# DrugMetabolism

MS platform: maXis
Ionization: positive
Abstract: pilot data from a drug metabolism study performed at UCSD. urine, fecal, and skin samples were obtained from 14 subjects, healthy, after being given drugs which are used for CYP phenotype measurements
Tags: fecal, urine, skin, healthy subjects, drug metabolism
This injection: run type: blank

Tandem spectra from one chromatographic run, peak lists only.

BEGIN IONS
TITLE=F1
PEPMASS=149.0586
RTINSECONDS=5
105.0418 4
105.9458 4
126.0453 7
129.0147 7
132.0026 12
149.0600 100
END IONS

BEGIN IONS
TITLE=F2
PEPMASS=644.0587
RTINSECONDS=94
389.0908 30
408.7328 29
423.0234 22
486.8078 22
506.8210 23
507.6990 26
526.5239 22
536.7717 33
536.8331 22
540.7913 22
549.7795 34
561.7745 25
571.6788 22
622.0176 34
640.9988 100
641.4761 36
END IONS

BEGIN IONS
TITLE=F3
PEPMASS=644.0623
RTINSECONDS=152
303.3521 68
306.8987 90
492.8793 100
518.2840 81
520.8990 55
523.8146 81
540.8747 65
546.5594 90
554.8370 74
564.8469 52
602.0300 65
641.5032 87
END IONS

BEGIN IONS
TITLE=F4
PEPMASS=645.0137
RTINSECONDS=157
273.0581 62
292.2931 47
322.0213 70
339.8683 62
360.8463 42
361.9008 49
391.0171 45
399.0638 42
420.8499 45
473.7534 38
490.3936 70
501.1765 36
509.8966 42
513.8715 51
546.8481 100
555.9222 36
572.3820 43
597.5269 55
END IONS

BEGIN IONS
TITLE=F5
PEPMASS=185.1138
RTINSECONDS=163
84.9529 11
128.9490 4
130.0123 8
144.9919 6
145.1034 4
160.9592 6
163.0019 9
163.1148 16
163.1691 3
163.9390 5
179.9558 4
181.9413 4
182.9682 7
185.1139 100
END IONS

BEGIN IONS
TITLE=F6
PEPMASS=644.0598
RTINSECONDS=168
191.0664 67
372.8222 72
400.9559 75
424.8336 56
458.9899 50
486.7868 50
514.8358 50
514.9781 58
523.8618 100
550.9499 67
550.9877 56
558.3331 81
564.7874 47
590.0565 58
599.8922 50
603.0187 56
613.9783 53
640.9872 58
END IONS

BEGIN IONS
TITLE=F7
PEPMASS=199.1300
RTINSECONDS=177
111.1120 5
130.0071 9
146.9544 7
148.9856 7
158.0021 6
159.9646 7
164.0029 8
170.1409 6
174.9669 11
178.9950 6
181.1240 7
181.9819 8
194.9049 10
199.1315 100
END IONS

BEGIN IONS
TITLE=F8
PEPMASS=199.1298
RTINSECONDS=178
74.9069 6
116.0020 9
125.0057 7
140.9555 6
146.9953 7
158.0017 5
158.9602 8
171.9677 6
174.0004 8
174.9770 14
176.0197 13
199.1303 100
END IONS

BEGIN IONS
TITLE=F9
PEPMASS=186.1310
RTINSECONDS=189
75.0165 6
79.0171 6
84.9599 7
99.0605 8
105.9370 6
126.9422 7
127.0929 7
143.9592 8
144.9996 10
145.1037 26
161.9516 7
163.0045 24
163.1129 100
164.9361 7
181.1252 17
181.9515 7
184.0881 6
186.1318 15
END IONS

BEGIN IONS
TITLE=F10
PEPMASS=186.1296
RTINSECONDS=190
75.0208 7
93.0335 7
111.0751 6
114.9546 6
120.9672 6
127.0883 15
128.9492 9
128.9819 6
135.0071 7
145.1025 34
146.9618 6
163.0134 8
163.1132 100
179.9675 6
181.1258 42
181.9539 10
182.1242 6
183.9548 7
END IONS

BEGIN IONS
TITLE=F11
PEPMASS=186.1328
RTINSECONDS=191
75.0217 5
99.0595 12
103.0543 7
109.0486 8
127.0944 12
130.9369 5
144.9859 10
145.0050 6
145.1021 54
163.0769 11
163.1142 100
164.1013 6
181.0154 16
181.1221 16
181.9495 5
END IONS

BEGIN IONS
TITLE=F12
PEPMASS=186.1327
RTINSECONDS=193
107.0463 12
127.0930 27
131.9667 6
143.0898 7
144.9882 5
145.1029 27
146.0960 5
146.9978 8
151.9741 9
162.9689 9
162.9958 11
163.1123 100
164.1191 9
178.9822 7
181.1215 33
182.1428 8
END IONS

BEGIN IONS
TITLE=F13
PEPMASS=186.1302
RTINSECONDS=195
75.0070 6
75.0198 4
79.0189 10
99.0609 7
127.0896 6
128.0918 5
143.9936 5
144.9866 7
161.1022 11
162.0067 6
163.1152 100
163.9431 6
164.9884 5
176.0209 5
181.0085 8
181.1236 41
183.1092 5
186.1323 12
END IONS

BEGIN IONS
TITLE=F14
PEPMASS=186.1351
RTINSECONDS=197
89.0399 6
120.9815 3
125.0475 4
127.0932 8
135.9434 3
145.1027 26
146.1082 4
153.0969 4
159.0000 4
163.0000 5
163.1135 100
163.8842 4
164.0093 3
164.1111 8
167.0753 4
181.0087 4
181.1268 48
181.9479 5
END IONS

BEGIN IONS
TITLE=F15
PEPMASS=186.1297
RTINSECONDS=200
77.0009 4
95.0132 3
98.9791 3
107.0445 5
127.0896 14
127.1261 6
128.0861 5
135.0796 5
145.1016 13
146.1096 6
163.0582 4
163.0739 4
163.1130 100
164.1178 8
164.1390 3
181.0129 6
181.1243 36
186.1324 13
END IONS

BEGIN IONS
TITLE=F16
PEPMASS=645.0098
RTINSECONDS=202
174.9519 39
211.0447 56
258.8293 41
337.1118 58
365.1419 39
399.0699 36
467.9129 39
485.2339 46
501.1176 71
521.9169 56
540.6847 39
549.0312 36
560.7492 37
575.7559 39
582.0051 39
586.8570 39
625.0179 37
645.0026 100
END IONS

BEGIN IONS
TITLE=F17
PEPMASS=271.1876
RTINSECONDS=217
168.9445 13
215.0792 5
221.9576 6
225.0776 5
228.9386 7
241.0481 6
245.0011 5
247.0853 5
250.9388 6
271.1899 100
END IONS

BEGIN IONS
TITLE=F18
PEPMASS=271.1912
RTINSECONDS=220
154.9432 5
159.0201 8
175.9890 11
196.0172 6
203.0215 8
210.9647 8
211.9244 8
224.9946 9
232.9256 8
235.0651 8
251.0261 9
252.8763 6
271.1894 100
END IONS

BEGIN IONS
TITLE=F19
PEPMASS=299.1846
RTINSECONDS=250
88.0718 7
139.0713 5
216.1084 4
252.9519 4
253.1814 8
256.2639 4
258.1864 4
261.9376 5
295.0990 4
297.2391 6
299.1834 100
END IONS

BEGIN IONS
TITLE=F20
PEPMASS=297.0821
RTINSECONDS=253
230.8562 31
232.8389 28
236.1107 26
248.9921 100
255.1084 48
273.0775 38
279.2305 39
281.0464 54
282.0549 100
283.0396 71
286.0399 39
END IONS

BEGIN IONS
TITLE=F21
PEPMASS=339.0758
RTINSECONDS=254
123.1174 4
151.9361 3
169.0284 8
193.8589 4
242.9953 7
251.1830 5
268.0099 7
268.8566 3
278.1201 3
299.7722 5
310.8680 4
310.8879 4
311.1080 3
315.0482 5
317.9884 4
337.1023 100
337.2121 4
339.0761 7
END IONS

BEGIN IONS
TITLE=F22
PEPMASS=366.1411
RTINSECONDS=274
139.0673 34
163.0735 35
226.1871 28
237.0775 39
266.1246 28
305.2463 61
347.8650 19
364.2853 30
366.1408 100
END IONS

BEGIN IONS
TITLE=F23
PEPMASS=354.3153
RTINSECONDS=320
75.0200 6
77.0006 17
129.0711 13
147.0856 10
149.0945 10
211.2344 11
233.1855 6
257.2335 6
265.1460 7
310.9915 8
313.2976 10
314.2944 11
330.8064 7
331.3045 100
332.3087 30
342.8940 7
349.3135 11
354.3204 55
END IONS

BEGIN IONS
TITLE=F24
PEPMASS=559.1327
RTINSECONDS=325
184.8948 3
223.0613 4
224.0618 6
225.0592 3
235.2073 4
236.9666 6
272.9427 3
285.0050 3
304.8081 3
310.0887 5
312.0424 4
312.2383 3
344.7628 4
356.0718 3
357.0749 7
372.1045 3
374.0987 7
559.1268 100
END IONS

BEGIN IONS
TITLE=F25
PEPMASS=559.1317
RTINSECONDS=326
223.0578 1
225.0428 2
225.0602 2
226.0436 1
237.1133 2
265.1965 1
283.0684 1
287.0126 1
301.0564 3
337.0829 1
357.0663 3
358.0546 1
359.0634 1
372.0953 1
373.1074 2
415.2436 1
540.1418 1
559.1321 100
END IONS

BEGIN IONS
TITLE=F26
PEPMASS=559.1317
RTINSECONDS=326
135.9653 1
190.9726 2
223.0592 2
287.0055 1
356.0759 2
357.0742 3
371.1025 1
372.1079 3
373.0962 5
374.1025 3
396.8384 1
426.9151 1
431.1699 1
516.7950 1
517.0861 1
519.0395 1
544.4666 1
559.1339 100
END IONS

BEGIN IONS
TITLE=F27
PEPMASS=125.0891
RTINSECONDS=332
115.9608 100
117.9557 86
END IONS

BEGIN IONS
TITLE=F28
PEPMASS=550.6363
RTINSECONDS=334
115.9695 4
132.9854 3
203.0504 3
213.1272 4
276.8893 5
277.2458 4
298.3502 4
337.1258 3
348.7535 3
385.8642 4
408.1670 3
434.9447 5
472.0977 4
494.7496 4
503.0853 3
548.0463 6
548.6564 4
550.6299 100
END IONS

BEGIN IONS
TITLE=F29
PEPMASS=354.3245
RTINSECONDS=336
75.0277 10
83.0189 10
99.0628 7
100.0605 10
111.9199 8
117.0704 11
125.0564 15
131.0882 17
132.0941 10
147.0816 22
237.1045 8
253.1799 8
313.2955 28
314.2773 7
331.3033 100
332.3045 27
333.2944 7
352.1149 6
END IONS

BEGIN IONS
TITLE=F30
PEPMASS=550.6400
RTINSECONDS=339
246.1157 2
281.8307 4
299.0615 3
409.0223 3
463.0105 2
493.9975 3
528.0101 3
535.0255 3
547.3278 4
547.4642 3
550.6340 100
END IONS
